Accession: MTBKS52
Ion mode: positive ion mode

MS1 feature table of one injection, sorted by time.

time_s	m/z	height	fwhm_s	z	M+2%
460	130.010	9.1e0	8	-	-
461	100.508	1.7e1	3	-	-
461	159.967	1.3e1	8	-	-
461	131.973	4.1e0	3	-	-
461	137.130	5.1e0	6	-	-
462	171.996	1.4e1	6	-	-
462	184.990	1.3e1	5	-	-
462	114.976	8.1e0	5	-	-
462	116.983	4.4e0	4	-	-
463	110.526	4.1e0	2	-	-
463	102.502	2.0e0	6	-	-
464	115.967	1.7e1	8	-	-
464	100.013	5.1e0	11	-	-
464	186.964	3.8e1	5	-	-
464	110.020	3.4e1	11	-	-
464	102.012	9.1e0	4	-	-
465	144.982	4.1e0	3	-	-
465	241.888	1.5e1	3	-	-
465	211.141	2.0e0	4	-	-
465	544.911	2.0e0	5	-	-
465	311.096	2.0e0	3	-	-
466	101.015	4.1e0	3	-	-
466	109.108	3.0e0	5	-	-
467	112.520	7.1e0	12	-	-
467	271.084	6.1e0	3	-	-
467	147.965	4.1e0	4	-	-
468	101.507	6.1e0	3	-	-
468	145.934	1.6e1	7	-	-
468	111.522	1.5e1	9	-	-
469	102.128	2.0e0	4	-	-
470	154.993	1.7e1	4	-	-
470	102.016	6.1e0	7	-	-
470	116.978	3.0e0	4	-	-
470	112.962	1.7e1	3	-	-
470	149.021	3.0e0	4	-	-
470	408.824	2.0e0	4	-	-
471	102.036	4.1e0	6	-	-
472	113.018	8.1e0	5	-	-
472	679.266	6.1e0	4	-	-
472	101.507	6.1e0	4	-	-
